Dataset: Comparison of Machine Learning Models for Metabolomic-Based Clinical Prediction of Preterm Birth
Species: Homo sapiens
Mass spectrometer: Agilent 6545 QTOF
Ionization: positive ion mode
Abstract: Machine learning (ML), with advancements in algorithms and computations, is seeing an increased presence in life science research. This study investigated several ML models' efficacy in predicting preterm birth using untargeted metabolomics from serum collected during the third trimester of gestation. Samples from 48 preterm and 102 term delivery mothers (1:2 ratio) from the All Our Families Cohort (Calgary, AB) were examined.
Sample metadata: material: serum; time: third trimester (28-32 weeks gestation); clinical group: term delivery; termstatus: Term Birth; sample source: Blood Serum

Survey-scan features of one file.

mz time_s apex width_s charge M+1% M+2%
263.124 397 1.2e3 8 - - -
243.158 397 1.4e3 4 - - -
261.169 397 1.3e3 3 - - -
171.138 397 9.6e2 4 - - -
150.062 397 5.0e2 3 - - -
170.575 398 9.4e2 3 - - -
507.295 398 6.4e2 7 - - -
305.134 398 1.3e3 4 - - -
426.231 398 6.6e2 8 - - -
214.143 399 6.9e2 4 - - -
352.172 399 3.5e3 3 1 14 -
241.176 400 7.4e2 4 - - -
231.098 401 5.3e2 5 - - -
328.180 401 5.1e2 14 - - -
183.101 401 9.9e2 9 - - -
257.135 401 8.1e2 6 - - -
247.130 401 6.7e2 9 - - -
331.150 402 1.0e3 4 - - -
285.166 402 1.0e3 6 - - -
311.145 402 6.9e2 16 - - -
313.161 402 1.3e3 6 - - -
123.080 402 6.6e2 18 - - -
338.197 403 6.6e2 9 - - -
205.083 403 6.4e2 13 - - -
375.233 403 3.5e3 5 1 18 -
271.114 403 1.7e3 5 - - -
371.232 403 6.2e2 8 - - -
223.130 403 5.9e2 6 - - -
360.712 403 1.2e3 8 - - -
697.432 404 3.3e3 9 - - -
327.176 405 2.7e3 12 - - -
698.435 405 1.1e3 8 - - -
535.307 405 6.9e2 11 - - -
238.143 405 5.1e2 5 - - -
382.224 405 3.7e3 9 1 12 -
360.210 405 2.8e3 10 - - -
301.161 405 1.5e3 6 - - -
207.098 405 6.5e2 5 - - -
741.458 406 1.8e3 8 1 35 -
406.218 406 1.4e3 8 1 22 -
340.210 406 9.5e2 3 - - -
208.133 406 9.2e2 5 - - -
382.725 406 1.4e3 9 2 32 -
401.759 406 6.1e2 9 - - -
419.259 407 2.0e3 6 1 19 -
579.333 407 8.1e2 10 - - -
158.153 407 6.9e2 4 - - -
323.181 407 5.1e2 6 - - -
237.145 407 2.1e3 5 - - -
237.109 407 1.6e3 8 - - -
261.108 407 1.0e3 4 - - -
160.956 407 5.7e2 65 - - -
227.125 407 5.3e2 5 - - -
785.484 407 8.5e2 8 - - -
393.245 407 6.5e2 6 - - -
404.237 408 3.4e3 9 1 15 -
334.236 408 1.0e3 3 - - -
623.359 408 8.6e2 10 1 35 -
329.191 408 9.4e2 6 - - -
426.250 409 3.2e3 9 2 45 -
399.197 409 5.4e2 3 - - -
404.738 409 1.6e3 9 - - -
345.187 409 1.2e3 6 - - -
126.548 409 1.1e3 4 - - -
210.146 409 7.0e2 3 - - -
415.259 409 6.5e2 9 - - -
423.772 409 5.4e2 9 - - -
249.145 410 1.5e3 4 - - -
425.212 410 7.2e2 4 - - -
339.176 410 6.8e2 5 - - -
437.272 410 6.1e2 10 2 45 -
231.098 410 5.7e2 5 - - -
292.189 410 1.4e3 5 1 23 -
277.104 410 1.0e3 4 - - -
217.080 410 8.2e2 4 - - -
205.120 410 6.7e2 7 - - -
155.106 410 8.2e2 5 - - -
667.385 410 7.9e2 10 1 39 -
271.189 410 5.5e2 4 - - -
463.286 411 1.0e3 7 1 32 -
470.778 411 9.8e2 9 - - -
211.596 411 8.9e2 5 - - -
585.268 411 5.5e2 3 - - -
829.510 411 5.1e2 8 - - -
448.263 411 3.0e3 9 2 37 -
177.088 411 6.2e2 5 - - -
515.244 411 6.8e2 3 - - -
370.257 411 5.7e2 4 - - -
219.174 412 7.8e2 4 - - -
407.204 412 7.1e2 5 - - -
367.201 412 5.6e2 13 - - -
470.276 412 2.3e3 8 1 18 -
277.140 412 1.2e3 5 - - -
84.960 412 1.4e3 91 - - -
445.785 412 5.3e2 9 - - -
327.176 413 2.2e3 7 1 18 -
269.171 413 9.4e2 5 - - -
267.120 413 9.0e2 12 - - -
492.289 413 1.6e3 9 - - -
711.411 413 5.1e2 10 - - -
